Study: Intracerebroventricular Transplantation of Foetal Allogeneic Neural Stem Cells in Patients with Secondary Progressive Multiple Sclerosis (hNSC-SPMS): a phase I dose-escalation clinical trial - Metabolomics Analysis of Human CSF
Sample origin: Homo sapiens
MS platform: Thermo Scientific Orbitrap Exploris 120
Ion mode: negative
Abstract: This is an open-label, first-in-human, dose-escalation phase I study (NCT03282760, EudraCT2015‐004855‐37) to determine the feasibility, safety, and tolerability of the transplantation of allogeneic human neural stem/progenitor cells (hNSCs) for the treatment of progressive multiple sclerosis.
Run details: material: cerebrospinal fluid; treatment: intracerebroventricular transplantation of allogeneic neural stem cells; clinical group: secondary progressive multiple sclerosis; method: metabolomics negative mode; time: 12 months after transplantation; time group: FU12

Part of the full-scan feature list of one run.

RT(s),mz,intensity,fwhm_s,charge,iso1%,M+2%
46,667.942,3.0e5,6,-,-,-
46,497.963,2.9e5,6,-,-,-
46,553.988,2.4e5,5,-,-,-
46,798.903,2.4e5,4,-,-,-
46,565.940,2.2e5,5,-,-,-
46,714.865,2.2e5,5,-,-,-
46,777.898,2.1e5,3,-,-,-
46,729.887,2.1e5,5,-,-,-
46,570.924,2.0e5,8,-,-,-
46,574.907,2.0e5,7,-,-,-
46,706.428,1.8e5,2,-,-,-
46,870.883,1.8e5,5,-,-,-
46,315.972,1.7e5,1,-,-,-
46,570.436,1.5e5,3,-,-,-
46,533.950,1.5e5,2,-,-,-
46,664.419,1.4e5,2,-,-,-
46,618.951,7.1e5,6,-,-,-
46,664.925,5.2e5,5,-,-,-
46,640.964,5.1e5,6,-,-,-
46,693.946,5.0e5,6,-,-,-
46,562.926,4.3e5,5,1,55,-
46,854.909,4.1e5,6,-,-,-
46,830.948,3.9e5,6,-,-,-
46,676.905,3.5e5,6,-,-,-
46,645.937,3.4e5,4,-,-,-
46,657.917,3.4e5,5,-,-,-
46,580.905,3.4e5,7,-,-,-
46,712.934,3.3e5,6,-,-,-
46,533.986,3.3e5,7,-,-,-
46,606.941,3.3e5,6,1,56,-
46,894.902,2.8e5,6,-,-,-
46,796.868,2.7e5,5,-,-,-
46,521.924,2.6e5,5,-,-,-
46,626.937,2.3e5,6,-,-,-
46,577.920,2.1e5,2,-,-,-
46,244.963,2.0e5,3,-,-,-
46,571.443,1.7e5,3,-,-,-
46,248.985,1.6e5,3,-,-,-
46,566.948,1.6e5,5,-,-,-
46,704.919,1.1e6,6,-,-,-
46,651.937,7.2e5,6,-,-,-
46,577.949,7.0e5,6,2,39,-
46,685.931,5.7e5,4,1,44,-
46,589.930,4.1e5,5,-,-,-
46,422.949,2.8e5,8,-,-,-
46,686.870,2.8e5,6,-,-,-
46,495.946,2.6e5,5,-,-,-
46,483.966,2.5e5,6,-,-,-
46,806.919,2.4e5,4,-,-,-
46,791.895,2.2e5,6,-,-,-
46,578.929,2.2e5,5,-,-,-
46,558.455,2.1e5,4,-,-,-
46,674.956,1.9e5,3,-,-,-
46,539.467,1.9e5,4,-,-,-
46,526.897,1.5e5,2,-,-,-
47,663.918,3.9e5,6,-,-,-
47,247.985,3.7e5,8,-,-,-
47,608.900,3.5e5,6,-,-,-
47,844.877,2.3e5,2,-,-,-
47,616.916,2.0e5,3,-,-,-
47,649.902,1.8e5,5,-,-,-
47,638.918,1.8e5,2,-,-,-
47,741.927,1.8e5,2,-,-,-
47,546.980,1.5e5,3,-,-,-
47,845.967,1.3e5,2,-,-,-
47,606.971,7.4e5,6,2,47,-
47,738.913,3.5e5,6,1,44,-
47,770.889,2.3e5,6,-,-,-
47,660.454,2.1e5,6,-,-,-
47,507.927,2.1e5,5,-,-,-
47,750.893,2.1e5,6,-,-,-
47,727.939,1.4e5,2,-,-,-
47,840.891,1.4e5,3,-,-,-
47,732.902,1.2e5,2,-,-,-
47,644.929,6.4e5,6,-,-,-
47,579.966,5.9e5,6,-,-,-
47,705.926,4.4e5,6,-,-,-
47,688.945,2.7e5,2,-,-,-
47,672.912,2.7e5,2,-,-,-
47,227.101,2.3e5,4,-,-,-
47,850.876,2.3e5,6,-,-,-
47,796.955,2.1e5,2,-,-,-
47,932.879,2.1e5,5,-,-,-
47,769.881,2.0e5,2,-,-,-
47,861.917,1.9e5,2,-,-,-
47,760.926,1.9e5,4,1,65,-
47,832.897,1.9e5,4,-,-,-
47,729.975,1.8e5,2,-,-,-
47,671.904,1.7e5,3,-,-,-
47,658.976,1.3e5,3,-,-,-
47,622.916,8.4e5,7,1,53,-
47,557.954,7.2e5,6,-,-,-
47,652.944,5.2e5,6,-,-,-
47,892.886,3.9e5,6,-,-,-
47,746.929,3.6e5,2,-,-,-
47,581.915,3.5e5,4,-,-,-
47,510.025,3.4e5,8,-,-,-
47,661.969,3.4e5,2,-,-,-
47,599.456,3.0e5,6,-,-,-
47,757.901,2.9e5,5,-,-,-
